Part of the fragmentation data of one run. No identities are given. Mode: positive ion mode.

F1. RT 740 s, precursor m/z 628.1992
msms <- data.frame(masses = c(207.0329, 223.0623, 224.0634, 225.0435, 226.0441, 266.9983, 267.9913, 277.2120, 281.0529, 282.0527, 283.0554, 285.0084, 286.0122, 297.0809, 299.0604, 300.0590, 341.0147, 342.0197, 355.0703, 356.0735, 357.0622, 359.0287, 360.0294, 371.0989, 372.0977, 429.0899, 445.1203, 626.3963),
  heights = c(9, 38, 14, 27, 15, 22, 7, 8, 21, 7, 6, 45, 7, 11, 50, 19, 13, 7, 100, 35, 19, 20, 10, 22, 10, 18, 7, 6))

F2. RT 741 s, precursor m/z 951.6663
msms <- data.frame(masses = c(138.9440, 147.1148, 221.0819, 283.0750, 355.0670, 496.8360, 520.1418, 539.3793, 562.9066, 569.2594, 813.5256, 823.4979, 824.5038, 868.3835, 888.5593, 891.6010, 912.7480, 914.7602, 947.4292, 947.5916, 947.7323, 948.4084, 948.6912, 949.4091, 949.6147, 949.7084, 950.1288, 951.6646),
  heights = c(5, 5, 5, 5, 6, 6, 5, 5, 6, 5, 5, 5, 5, 5, 5, 7, 6, 5, 6, 6, 9, 10, 12, 9, 7, 9, 7, 100))

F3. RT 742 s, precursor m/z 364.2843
msms <- data.frame(masses = c(108.0445, 148.0721, 151.0573, 162.0842, 167.0694, 172.1003, 180.0547, 183.0972, 190.1472, 194.1215, 195.9599, 197.1188, 203.1738, 205.1218, 232.0710, 275.1218, 282.2787, 283.2762, 297.2926, 320.1279, 344.1995, 362.2736, 364.2804),
  heights = c(16, 5, 6, 6, 5, 6, 7, 7, 6, 6, 6, 6, 6, 7, 6, 7, 63, 8, 7, 5, 5, 7, 100))

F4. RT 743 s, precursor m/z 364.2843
msms <- data.frame(masses = c(121.0988, 137.0588, 149.0932, 163.1526, 164.0423, 177.0359, 186.1078, 196.0616, 197.1067, 210.1267, 211.1340, 230.9817, 234.1089, 247.1259, 253.0696, 261.2241, 282.2797, 283.2742, 292.2175, 307.2277, 309.2967, 321.2172, 322.2053, 346.2774, 362.1518, 362.2385, 362.2897, 364.2820),
  heights = c(3, 3, 4, 2, 4, 2, 2, 3, 2, 2, 3, 2, 3, 3, 4, 3, 63, 5, 2, 2, 3, 3, 3, 2, 4, 3, 3, 100))

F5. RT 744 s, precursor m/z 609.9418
msms <- data.frame(masses = c(117.0880, 147.0652, 149.0446, 175.1307, 204.1505, 207.0370, 221.0844, 223.0709, 233.1763, 234.1763, 239.0933, 266.9920, 268.0055, 281.0559, 285.0066, 299.0620, 300.0642, 344.9708, 355.0692, 356.0656, 357.0662, 389.2447, 419.0024, 447.3069, 593.3271, 594.3324, 607.3682, 607.4031),
  heights = c(27, 8, 12, 27, 6, 6, 17, 8, 31, 7, 17, 8, 6, 10, 11, 25, 8, 7, 100, 29, 21, 7, 10, 7, 26, 9, 7, 11))

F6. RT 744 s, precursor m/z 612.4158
msms <- data.frame(masses = c(115.0719, 117.0909, 150.0448, 175.1280, 221.0847, 223.0739, 233.1723, 239.0932, 241.0859, 266.9956, 267.9987, 281.0499, 282.0522, 285.0073, 291.2117, 299.0601, 355.0691, 356.0674, 357.0583, 358.0681, 389.2527, 400.9823, 415.0383, 418.9940, 489.0551, 593.3394, 595.3318, 612.4141),
  heights = c(2, 6, 2, 3, 10, 3, 5, 8, 2, 5, 3, 4, 3, 5, 3, 9, 41, 13, 5, 3, 3, 5, 6, 4, 3, 4, 2, 100))

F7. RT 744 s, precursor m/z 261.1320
msms <- data.frame(masses = c(101.0592, 107.0826, 109.0729, 122.0756, 149.1150, 157.0918, 176.1206, 177.0601, 184.1023, 189.1085, 192.1383, 199.0935, 229.1015, 261.1311),
  heights = c(6, 6, 7, 7, 6, 5, 5, 5, 6, 6, 7, 8, 5, 100))

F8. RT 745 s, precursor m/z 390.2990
msms <- data.frame(masses = c(95.0866, 114.0871, 117.0574, 128.1461, 133.0973, 138.0957, 149.0194, 152.0708, 161.0357, 161.1340, 191.0020, 197.1633, 202.1192, 205.1225, 207.0325, 219.1934, 223.0743, 225.0414, 231.1085, 282.2786, 283.1495, 308.2938, 309.2992, 327.1964, 330.2771, 388.2386, 388.3956, 390.2974),
  heights = c(3, 3, 3, 3, 3, 3, 7, 4, 3, 4, 3, 3, 3, 3, 3, 4, 3, 3, 3, 4, 4, 30, 7, 4, 3, 4, 4, 100))

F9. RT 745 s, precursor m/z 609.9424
msms <- data.frame(masses = c(117.0889, 147.0667, 167.0561, 175.1326, 215.1438, 221.0823, 233.1745, 239.0928, 240.0943, 266.9983, 281.0509, 285.0060, 291.2107, 299.0641, 300.0629, 313.2077, 355.0692, 356.0719, 357.0706, 371.2447, 389.2514, 400.9804, 415.0418, 418.9978, 429.2813, 447.2887, 489.0559, 593.3483),
  heights = c(38, 7, 7, 27, 8, 28, 23, 19, 10, 6, 10, 18, 7, 27, 8, 7, 100, 29, 19, 6, 10, 8, 10, 7, 8, 6, 7, 7))

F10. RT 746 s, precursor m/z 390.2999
msms <- data.frame(masses = c(103.0567, 109.1014, 121.1060, 128.0705, 145.0978, 149.0191, 152.0708, 165.1291, 171.0102, 177.1299, 209.1281, 217.1939, 231.1201, 289.1412, 297.2160, 304.1297, 308.2928, 309.3048, 313.1660, 313.2176, 330.2690, 331.1451, 335.2215, 337.2929, 344.3268, 349.2374, 388.2523, 390.2960),
  heights = c(8, 6, 6, 8, 8, 6, 9, 8, 8, 6, 6, 6, 7, 8, 7, 7, 33, 6, 6, 7, 8, 7, 6, 7, 6, 7, 6, 100))

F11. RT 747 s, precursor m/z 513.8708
msms <- data.frame(masses = c(115.0725, 142.0530, 157.1208, 158.1193, 164.0274, 185.1311, 215.1605, 216.1782, 233.1743, 269.1890, 273.2007, 295.1856, 353.2308, 371.2409, 411.2730, 429.2182, 429.2862, 473.2694, 475.2812, 493.2628, 499.2580, 505.3395, 511.2858, 511.3531, 512.3301),
  heights = c(31, 17, 100, 29, 33, 20, 49, 17, 19, 17, 31, 21, 39, 35, 24, 17, 45, 26, 40, 19, 85, 18, 30, 28, 18))

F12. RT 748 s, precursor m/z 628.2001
msms <- data.frame(masses = c(149.0433, 167.0537, 207.0305, 223.0628, 224.0631, 225.0424, 226.0442, 266.9975, 267.9948, 268.9940, 281.0502, 282.0533, 283.0481, 285.0087, 286.0124, 297.0826, 299.0609, 300.0608, 301.0599, 341.0186, 355.0698, 356.0706, 357.0683, 359.0293, 371.1014, 372.1046, 373.0934, 429.0882),
  heights = c(5, 7, 9, 45, 9, 33, 6, 24, 5, 5, 28, 6, 5, 43, 11, 6, 46, 11, 6, 14, 100, 33, 17, 20, 15, 5, 5, 7))

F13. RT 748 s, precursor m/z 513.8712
msms <- data.frame(masses = c(115.0751, 123.0794, 136.0608, 149.1317, 157.1230, 173.1207, 175.1304, 187.1476, 215.1565, 296.1960, 353.2305, 371.2318, 403.2082, 411.2731, 429.2783, 447.2876, 473.2677, 487.3235, 493.2749, 495.3274, 499.2611, 508.3809, 511.3293, 512.3051),
  heights = c(41, 19, 18, 22, 100, 19, 19, 20, 38, 22, 19, 49, 25, 19, 54, 20, 19, 33, 40, 47, 73, 20, 22, 19))

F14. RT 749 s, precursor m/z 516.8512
msms <- data.frame(masses = c(117.0866, 136.0581, 157.1196, 215.1627, 353.2258, 371.2428, 429.2962, 447.2885, 471.2598, 473.2732, 487.3305, 488.3273, 495.3195, 495.8664, 496.3263, 499.2535, 500.2476, 501.2578, 514.3952, 516.8463),
  heights = c(1, 1, 8, 1, 1, 1, 1, 1, 1, 2, 2, 1, 4, 1, 1, 7, 2, 1, 1, 100))

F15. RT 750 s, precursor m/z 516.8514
msms <- data.frame(masses = c(95.0540, 115.0774, 117.0894, 133.0997, 157.1198, 205.0574, 205.1311, 215.1662, 273.2139, 344.9820, 353.2336, 411.2880, 429.2711, 455.2920, 469.3312, 485.2929, 487.3298, 495.3252, 495.8223, 499.2524, 500.2514, 505.3451, 515.2801, 516.8475),
  heights = c(1, 1, 1, 1, 8, 2, 1, 1, 2, 1, 2, 2, 2, 1, 1, 1, 1, 4, 1, 8, 3, 1, 2, 100))

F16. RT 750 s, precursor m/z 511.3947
msms <- data.frame(masses = c(115.0751, 133.1086, 139.0850, 143.0854, 145.0621, 157.1203, 165.0773, 215.1684, 233.1750, 239.1370, 251.1811, 253.1617, 273.0862, 291.2209, 293.2004, 321.1796, 369.2303, 389.2322, 420.2118, 429.2819, 458.2372, 469.3693, 471.3803, 475.2562, 477.2858, 487.3138, 493.2735, 495.2887),
  heights = c(37, 20, 23, 19, 18, 100, 21, 22, 35, 32, 29, 20, 23, 18, 19, 21, 18, 20, 33, 27, 33, 26, 34, 31, 22, 29, 20, 27))

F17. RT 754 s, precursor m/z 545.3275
msms <- data.frame(masses = c(102.1274, 107.0480, 164.9931, 171.1116, 183.0641, 193.0087, 197.0834, 198.0877, 211.0228, 230.1650, 231.1674, 243.0668, 247.2130, 251.1326, 257.0727, 271.9760, 272.1039, 277.1483, 305.1357, 336.2851, 337.2948, 393.2069, 411.2274, 483.3764, 507.3972, 515.2745, 532.3137, 545.3224),
  heights = c(4, 2, 1, 3, 2, 3, 3, 3, 1, 2, 2, 1, 1, 2, 3, 2, 1, 2, 17, 3, 3, 1, 2, 1, 2, 2, 2, 100))

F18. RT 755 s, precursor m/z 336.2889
msms <- data.frame(masses = c(109.1054, 114.0576, 141.0841, 167.1471, 187.1111, 189.1579, 221.1068, 233.1837, 236.1121, 246.1351, 248.2014, 252.1655, 256.2637, 257.1148, 257.2699, 263.2204, 273.1703, 290.2089, 292.2032, 292.9915, 293.1411, 294.1705, 317.1699, 320.2144, 334.1531, 334.2199, 334.2484, 334.3291),
  heights = c(45, 36, 32, 30, 33, 34, 27, 34, 31, 34, 26, 40, 100, 27, 47, 26, 29, 61, 31, 35, 55, 72, 30, 28, 25, 26, 44, 46))

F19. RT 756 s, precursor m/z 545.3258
msms <- data.frame(masses = c(102.1287, 130.0852, 136.0592, 148.0852, 155.1051, 167.0818, 183.0621, 193.0136, 202.0252, 211.0271, 231.2262, 232.0593, 257.0880, 279.1073, 283.2013, 284.1071, 305.1365, 306.1505, 307.1593, 309.3360, 323.1470, 336.2868, 381.0540, 402.3006, 484.2193, 505.3637, 543.3813, 545.3203),
  heights = c(6, 6, 6, 5, 8, 5, 6, 62, 5, 8, 5, 5, 6, 5, 5, 5, 100, 5, 6, 6, 7, 13, 7, 6, 5, 6, 11, 26))

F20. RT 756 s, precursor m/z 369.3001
msms <- data.frame(masses = c(109.0970, 114.1316, 114.9605, 133.1055, 137.0644, 203.1420, 218.1077, 221.1085, 222.1115, 223.1034, 234.1072, 263.1559, 279.1665, 281.0443, 285.0073, 289.2611, 293.2507, 306.8930, 308.2853, 312.3354, 322.2196, 324.2514, 324.3453, 342.2328, 367.1650, 367.2190, 367.3401, 369.2955),
  heights = c(3, 5, 8, 4, 5, 4, 3, 3, 5, 3, 4, 4, 4, 4, 3, 3, 3, 4, 4, 4, 4, 4, 4, 3, 3, 9, 4, 100))

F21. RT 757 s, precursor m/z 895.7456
msms <- data.frame(masses = c(115.0759, 150.1390, 175.1454, 177.1145, 231.1312, 280.2523, 313.2745, 317.1981, 319.2255, 321.2439, 575.5015, 577.5244, 578.5302, 579.3801, 579.5240, 592.4860, 593.5144, 613.4807, 621.4013, 639.5148, 852.5309, 869.0644, 892.1012, 892.6002, 893.3475, 893.6132, 893.7177, 895.7353),
  heights = c(6, 4, 5, 6, 4, 4, 6, 4, 20, 6, 5, 6, 19, 4, 4, 5, 7, 12, 4, 6, 4, 6, 5, 5, 5, 7, 15, 100))

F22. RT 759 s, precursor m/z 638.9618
msms <- data.frame(masses = c(117.0903, 118.0946, 175.1336, 176.1466, 177.1155, 180.1038, 186.1207, 203.1232, 215.1431, 233.1755, 234.1781, 235.1767, 255.1514, 291.2172, 387.2299, 429.2846, 445.2711, 448.2927, 487.3094, 505.3345, 512.3151, 520.3475, 569.3884, 603.4122, 621.4213, 636.0742, 636.7187, 637.4520),
  heights = c(97, 18, 100, 14, 15, 12, 15, 16, 19, 69, 19, 11, 11, 30, 10, 12, 11, 15, 11, 17, 13, 10, 15, 10, 22, 11, 10, 11))

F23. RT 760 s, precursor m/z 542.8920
msms <- data.frame(masses = c(99.0787, 101.0953, 115.0693, 157.1231, 158.1215, 175.1285, 197.0802, 215.1637, 233.1769, 273.2067, 283.2838, 295.1841, 353.2274, 371.2390, 429.2767, 487.3264, 505.3210, 524.3463, 539.8564, 540.2582, 540.3391),
  heights = c(21, 18, 14, 100, 16, 14, 59, 42, 15, 18, 10, 10, 17, 26, 29, 25, 15, 13, 10, 11, 11))

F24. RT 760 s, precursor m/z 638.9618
msms <- data.frame(masses = c(117.0894, 118.0936, 157.1199, 173.1160, 175.1344, 186.1233, 190.1139, 215.1448, 233.1729, 291.2136, 303.2095, 312.2981, 313.2015, 331.2143, 371.2365, 408.3022, 429.2773, 430.2752, 447.2894, 487.3222, 503.2992, 505.3286, 545.3619, 563.3571, 621.4138, 636.2559, 636.5258, 637.3766),
  heights = c(100, 16, 8, 10, 53, 24, 8, 14, 44, 12, 8, 12, 9, 14, 12, 11, 14, 8, 11, 15, 11, 10, 12, 9, 11, 7, 8, 12))

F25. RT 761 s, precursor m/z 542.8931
msms <- data.frame(masses = c(99.0795, 115.0726, 117.0891, 121.1000, 149.1315, 157.1229, 163.1475, 197.0792, 198.0836, 215.1646, 223.0959, 231.0978, 232.1090, 233.1703, 235.1308, 237.1118, 251.1320, 263.1263, 273.2064, 313.1961, 353.2336, 371.2366, 429.2769, 447.2821, 487.3128, 505.3232, 524.3408, 524.8516),
  heights = c(8, 13, 9, 10, 5, 39, 5, 100, 16, 23, 7, 6, 7, 5, 5, 8, 6, 9, 6, 5, 5, 10, 8, 5, 6, 5, 9, 6))

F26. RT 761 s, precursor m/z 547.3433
msms <- data.frame(masses = c(193.0090, 524.3415, 545.3660, 547.3365),
  heights = c(3, 3, 100, 82))

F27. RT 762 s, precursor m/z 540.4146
msms <- data.frame(masses = c(95.0851, 99.0805, 115.0762, 117.0890, 121.1000, 147.1180, 154.0604, 157.1193, 158.1255, 163.1422, 175.1311, 197.0805, 198.0832, 215.1685, 231.0959, 233.1709, 235.1028, 251.1245, 251.1823, 282.2765, 283.2823, 331.2141, 371.2282, 411.2632, 429.2828, 430.2890, 469.3214, 538.3992),
  heights = c(10, 13, 9, 15, 8, 10, 7, 73, 13, 10, 14, 100, 10, 37, 11, 15, 8, 12, 12, 45, 17, 8, 13, 11, 16, 7, 8, 8))

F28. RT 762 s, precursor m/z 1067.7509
msms <- data.frame(masses = c(99.0804, 102.1288, 117.0888, 133.0647, 139.1084, 157.1213, 158.1252, 215.1624, 215.1898, 216.1646, 254.1393, 266.9963, 281.0574, 297.0873, 355.0706, 359.0393, 394.2167, 429.0976, 493.2624, 547.3389, 593.4013, 613.2180, 959.5463, 1063.7941, 1064.7969, 1065.4091, 1065.4963, 1067.7444),
  heights = c(1, 1, 2, 1, 1, 11, 2, 4, 1, 1, 1, 1, 1, 1, 2, 2, 1, 1, 1, 2, 1, 1, 1, 3, 2, 1, 1, 100))

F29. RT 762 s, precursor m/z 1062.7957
msms <- data.frame(masses = c(99.0811, 101.0931, 115.0755, 117.0894, 118.0926, 127.0559, 149.0445, 157.1207, 158.1213, 175.1336, 215.1617, 231.1587, 233.1687, 273.2092, 291.2182, 299.0624, 331.2490, 349.2535, 355.0786, 389.2929, 447.3365, 496.3259, 503.3250, 550.4066, 845.5378, 871.2675, 1046.7655, 1058.7318),
  heights = c(15, 4, 16, 12, 5, 4, 4, 100, 10, 7, 43, 4, 11, 7, 5, 5, 10, 6, 3, 7, 4, 4, 4, 4, 4, 3, 5, 5))

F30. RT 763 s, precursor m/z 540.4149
msms <- data.frame(masses = c(99.0797, 115.0753, 117.0883, 121.1003, 151.0710, 157.1204, 158.1241, 159.1346, 175.1312, 197.0782, 215.1656, 233.1750, 235.0870, 281.2951, 282.2820, 283.2794, 295.1811, 299.3009, 371.2365, 411.2685, 429.2764, 469.3167, 487.3141, 505.3419, 527.3547, 537.3329, 538.5347),
  heights = c(18, 30, 9, 19, 8, 100, 19, 14, 17, 32, 36, 8, 11, 20, 47, 34, 9, 14, 17, 12, 11, 10, 16, 14, 22, 8, 8))

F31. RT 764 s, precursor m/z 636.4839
msms <- data.frame(masses = c(115.0782, 117.0885, 157.1006, 175.1320, 186.1231, 193.1230, 203.1344, 233.1747, 255.1485, 291.2145, 313.1910, 331.2073, 371.2380, 372.2298, 389.2523, 407.2975, 447.2859, 448.2919, 487.3228, 505.3389, 506.3416, 545.3548, 633.4219, 633.9180, 634.4245, 634.7878, 634.9191),
  heights = c(11, 79, 8, 100, 16, 8, 8, 86, 8, 23, 11, 22, 15, 10, 19, 9, 16, 11, 11, 9, 10, 9, 64, 43, 34, 10, 10))

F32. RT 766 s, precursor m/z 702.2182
msms <- data.frame(masses = c(149.0410, 167.0535, 223.0618, 224.0623, 225.0413, 227.0425, 267.0006, 268.9785, 277.2174, 281.0500, 285.0094, 286.0127, 297.0796, 299.0617, 300.0627, 341.0196, 355.0695, 356.0699, 359.0230, 360.0283, 361.0195, 371.0966, 372.1018, 373.0849, 429.0913, 641.4251, 699.4609, 699.9539),
  heights = c(15, 14, 40, 9, 22, 9, 28, 9, 11, 22, 26, 9, 12, 53, 10, 24, 100, 33, 41, 11, 13, 18, 13, 10, 29, 12, 13, 8))

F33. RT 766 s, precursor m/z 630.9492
msms <- data.frame(masses = c(101.0602, 108.0851, 117.0934, 133.0822, 155.0782, 157.1209, 159.1033, 173.1151, 207.1311, 223.0589, 239.1356, 254.1281, 266.2312, 285.0117, 286.0087, 355.0725, 389.2431, 447.2860, 455.2659, 460.3083, 487.3085, 506.3349, 563.3818, 564.3871, 593.3391, 628.7482, 629.1010, 629.4210),
  heights = c(97, 31, 26, 37, 24, 26, 35, 36, 44, 51, 26, 23, 24, 25, 30, 100, 44, 35, 24, 27, 24, 27, 24, 26, 37, 38, 40, 47))

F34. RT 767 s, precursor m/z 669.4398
msms <- data.frame(masses = c(99.0845, 115.0744, 123.1184, 124.0819, 145.1041, 146.0869, 173.1202, 177.1151, 185.1196, 185.1443, 202.1731, 209.0191, 319.1427, 387.2402, 418.2544, 432.0695, 438.7968, 591.3245, 594.3351, 615.4899, 631.4015, 633.4772, 634.4808, 641.4262, 641.9221, 666.4130, 667.4139, 669.4305),
  heights = c(8, 12, 9, 6, 6, 6, 7, 8, 6, 6, 7, 6, 5, 7, 6, 6, 6, 7, 6, 6, 8, 8, 12, 8, 6, 10, 10, 100))

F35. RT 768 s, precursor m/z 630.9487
msms <- data.frame(masses = c(101.0590, 159.1067, 166.0966, 178.1087, 186.1211, 217.1376, 221.1414, 223.0574, 233.1709, 281.0412, 283.0477, 287.0012, 313.2023, 355.0734, 371.1031, 389.2496, 409.2612, 554.3804, 563.3729, 593.3313, 594.3416, 612.4489, 621.4142, 627.3875, 628.7664, 629.1003, 629.3712, 629.4208),
  heights = c(30, 21, 27, 30, 27, 36, 20, 46, 41, 26, 24, 24, 21, 57, 24, 27, 20, 20, 20, 28, 25, 20, 25, 20, 36, 98, 32, 100))

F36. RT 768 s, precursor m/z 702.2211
msms <- data.frame(masses = c(167.0517, 207.0284, 223.0628, 225.0449, 226.0513, 239.0920, 266.9962, 277.2178, 281.0485, 282.0492, 285.0121, 298.0808, 299.0646, 324.9858, 335.2148, 341.0174, 343.0126, 355.0697, 356.0694, 357.0644, 359.0279, 360.0340, 371.1001, 372.1032, 373.1001, 429.0914, 430.0959, 700.4647),
  heights = c(27, 11, 57, 18, 9, 10, 29, 12, 29, 18, 33, 10, 52, 9, 12, 41, 11, 100, 52, 23, 43, 18, 25, 16, 10, 35, 10, 10))

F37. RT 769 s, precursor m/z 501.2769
msms <- data.frame(masses = c(145.0368, 149.1326, 205.0531, 206.0414, 211.0464, 223.1243, 224.0621, 227.0302, 281.2827, 299.0994, 324.1033, 327.1217, 327.1907, 380.1636, 400.2323, 402.0445, 437.2104, 445.2870, 457.2830, 459.2631, 460.3221, 461.2798, 462.2644, 465.2959, 483.2626, 484.2470, 484.2794, 499.2461),
  heights = c(30, 26, 32, 100, 28, 26, 27, 41, 28, 34, 30, 28, 31, 25, 27, 27, 41, 26, 49, 25, 32, 49, 35, 35, 62, 26, 31, 41))

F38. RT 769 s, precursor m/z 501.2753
msms <- data.frame(masses = c(134.0598, 135.1212, 157.0661, 165.0521, 177.0574, 183.0955, 206.0395, 211.0255, 212.9668, 218.1299, 237.1635, 241.1102, 273.0796, 302.1247, 443.3445, 457.2830, 459.2791, 460.2570, 461.2678, 462.3769, 483.2646, 484.2738, 485.3219, 486.4238, 498.4007, 498.4745, 499.3827, 501.2712),
  heights = c(3, 2, 3, 2, 3, 2, 10, 2, 2, 3, 3, 4, 4, 3, 3, 3, 5, 4, 5, 2, 6, 3, 4, 3, 3, 3, 4, 100))

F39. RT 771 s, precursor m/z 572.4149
msms <- data.frame(masses = c(115.0752, 116.0765, 117.0917, 119.0689, 137.1291, 141.0716, 157.1212, 177.1061, 206.1358, 215.0913, 215.1650, 268.9759, 291.2183, 331.1660, 363.2019, 382.2306, 408.3100, 429.2871, 433.2398, 447.3058, 460.2831, 493.2692, 502.1131, 554.4333),
  heights = c(29, 36, 77, 37, 32, 38, 100, 56, 29, 37, 38, 32, 33, 39, 29, 41, 30, 57, 34, 31, 31, 28, 30, 29))

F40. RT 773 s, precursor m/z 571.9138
msms <- data.frame(masses = c(99.0838, 115.0735, 117.0875, 133.0853, 139.0732, 157.1210, 158.1194, 166.0889, 177.1124, 188.1045, 193.0576, 215.1626, 216.1591, 273.2088, 331.2209, 353.2303, 389.2589, 408.2884, 411.2575, 429.2822, 430.2841, 469.3089, 470.3166, 487.3301, 529.2562, 569.3540),
  heights = c(21, 34, 24, 17, 24, 100, 28, 15, 48, 18, 17, 53, 17, 18, 16, 19, 19, 19, 17, 33, 16, 36, 15, 26, 16, 21))

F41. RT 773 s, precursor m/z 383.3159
msms <- data.frame(masses = c(99.0839, 112.0732, 128.1050, 133.0996, 157.0931, 157.1352, 167.0966, 178.0938, 180.1017, 180.1389, 198.1092, 206.1180, 207.1027, 228.1055, 234.1105, 253.0738, 265.1474, 279.1661, 291.1691, 292.1657, 293.1738, 293.2106, 336.2305, 337.1833, 337.2300, 381.1880, 381.2818, 383.3124),
  heights = c(5, 3, 4, 3, 3, 4, 3, 4, 4, 4, 3, 3, 3, 4, 9, 4, 4, 6, 14, 4, 3, 3, 9, 3, 7, 6, 25, 100))

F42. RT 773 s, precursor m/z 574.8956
msms <- data.frame(masses = c(136.0663, 157.1212, 177.1137, 215.1608, 255.1517, 273.2032, 313.1970, 353.2333, 371.2427, 429.2949, 432.2841, 447.2858, 469.3127, 487.3327, 488.3271, 537.3313, 539.2462, 540.2606, 553.8525, 572.0490, 572.3768, 572.7097, 573.3716, 574.8901),
  heights = c(2, 6, 1, 2, 3, 3, 3, 1, 2, 2, 1, 3, 2, 2, 3, 2, 2, 2, 2, 1, 2, 3, 2, 100))

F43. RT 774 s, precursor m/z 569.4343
msms <- data.frame(masses = c(115.0752, 117.0898, 133.0858, 157.1202, 158.1211, 197.0760, 199.0345, 206.1399, 215.1608, 217.1196, 233.1759, 255.1491, 273.2005, 311.3239, 349.2628, 371.2434, 389.2526, 429.2867, 430.2931, 433.2520, 439.2609, 487.3244, 545.3696, 563.3997, 567.2109, 567.3797),
  heights = c(16, 26, 14, 100, 17, 15, 11, 11, 43, 13, 22, 12, 10, 11, 11, 22, 21, 28, 10, 13, 11, 12, 22, 12, 29, 14))

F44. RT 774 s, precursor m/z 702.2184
msms <- data.frame(masses = c(149.0437, 207.0297, 223.0632, 224.0664, 225.0382, 266.9987, 267.9979, 281.0493, 282.0518, 285.0070, 286.0086, 297.0840, 299.0623, 300.0607, 301.0595, 341.0189, 342.0194, 355.0695, 356.0722, 357.0680, 359.0273, 360.0288, 361.0289, 371.0981, 372.1052, 429.0885, 430.0838, 431.0845),
  heights = c(10, 7, 49, 12, 21, 20, 7, 25, 7, 28, 10, 12, 45, 13, 6, 31, 8, 100, 27, 21, 32, 7, 6, 19, 8, 22, 7, 6))

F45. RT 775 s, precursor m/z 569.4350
msms <- data.frame(masses = c(99.0797, 115.0731, 133.0840, 155.0983, 157.1220, 175.1286, 215.1659, 216.1694, 233.1753, 281.1862, 310.3329, 331.2345, 331.2588, 349.2533, 353.2278, 371.2317, 372.2384, 389.2419, 407.3046, 429.2800, 487.3336, 493.3390, 545.3671, 563.3831, 566.4085, 567.2065),
  heights = c(12, 24, 19, 13, 100, 12, 19, 13, 20, 8, 8, 10, 14, 8, 10, 24, 11, 10, 9, 18, 13, 8, 9, 9, 11, 26))

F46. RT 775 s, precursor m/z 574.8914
msms <- data.frame(masses = c(99.0816, 117.0914, 118.0889, 133.0876, 157.1208, 206.1383, 215.1608, 216.1640, 285.0370, 313.1900, 338.3375, 353.2101, 353.2416, 371.2402, 411.2740, 429.2906, 487.3157, 528.3411, 539.2640, 541.3177, 547.3483, 572.3706, 574.8884),
  heights = c(2, 3, 2, 2, 15, 2, 5, 3, 2, 3, 2, 2, 2, 4, 2, 3, 2, 2, 2, 2, 2, 4, 100))

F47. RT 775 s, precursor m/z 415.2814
msms <- data.frame(masses = c(116.0716, 130.0853, 135.1162, 189.0104, 221.1561, 234.1095, 242.2460, 277.1760, 279.2181, 288.2705, 291.1803, 301.1345, 329.1987, 336.2308, 337.2627, 371.2373, 373.2496, 381.2822, 382.2812, 412.3017, 413.2274, 413.2833, 415.2791),
  heights = c(6, 3, 3, 4, 3, 5, 3, 3, 4, 3, 6, 3, 3, 5, 3, 3, 3, 38, 7, 4, 4, 15, 100))

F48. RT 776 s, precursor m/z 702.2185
msms <- data.frame(masses = c(167.0539, 223.0630, 224.0634, 225.0424, 266.9983, 267.9979, 281.0484, 282.0538, 285.0087, 286.0072, 287.0027, 297.0809, 299.0614, 300.0596, 301.0603, 341.0164, 342.0213, 343.0156, 355.0687, 356.0715, 357.0662, 359.0271, 360.0277, 361.0294, 371.1030, 372.0960, 373.0928, 429.0901),
  heights = c(12, 48, 8, 25, 23, 6, 20, 5, 32, 6, 9, 7, 63, 11, 8, 21, 9, 8, 100, 26, 17, 38, 13, 7, 22, 8, 6, 23))

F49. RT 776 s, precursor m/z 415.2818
msms <- data.frame(masses = c(109.9917, 136.0582, 152.0759, 189.0128, 190.0175, 211.0652, 217.0732, 243.1165, 270.0076, 282.2690, 291.1746, 301.1377, 302.1411, 311.1725, 337.1628, 356.2625, 381.2858, 397.3182, 413.2282, 413.2672, 415.2797),
  heights = c(7, 7, 9, 8, 7, 7, 7, 7, 5, 7, 7, 53, 8, 5, 8, 7, 19, 6, 6, 48, 100))

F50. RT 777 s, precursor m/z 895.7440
msms <- data.frame(masses = c(124.0860, 147.1013, 150.0973, 165.1554, 201.1436, 223.0656, 231.1326, 319.2254, 320.2217, 321.2440, 329.3265, 523.2603, 524.2593, 577.5099, 579.5321, 591.4869, 613.4691, 613.5195, 614.4719, 615.4894, 639.4931, 640.5051, 857.6843, 890.7729, 892.8275, 893.6365, 893.7261, 895.7346),
  heights = c(4, 3, 4, 4, 4, 4, 4, 26, 5, 7, 3, 11, 4, 5, 3, 3, 6, 5, 4, 9, 6, 7, 3, 4, 9, 5, 8, 100))

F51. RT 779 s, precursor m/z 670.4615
msms <- data.frame(masses = c(175.1339, 186.1208, 193.1184, 221.0869, 221.1049, 233.1773, 255.1541, 279.1494, 281.1421, 299.0956, 313.1857, 333.2031, 335.2122, 371.2357, 389.2468, 413.2681, 414.2791, 437.3102, 445.2701, 447.2980, 591.3080, 633.4893, 634.4855, 650.5482, 667.3968, 667.6639, 668.7158, 670.4549),
  heights = c(6, 4, 2, 3, 2, 3, 2, 2, 2, 2, 3, 2, 3, 2, 2, 2, 3, 2, 2, 2, 3, 2, 4, 2, 2, 2, 2, 100))

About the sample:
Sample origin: Pseudoalteromonas sp. with Staphylococcus aureus
Acquired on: maXis
This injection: medium: M1 agar; treatment: co-culture with Staphylococcus aureus; strain: CO348; extract: ethyl acetate
Project: Pseudoalteromonas sp. genome mining.
Tags: Pseudoalteromonas PKS NRPS
Accession: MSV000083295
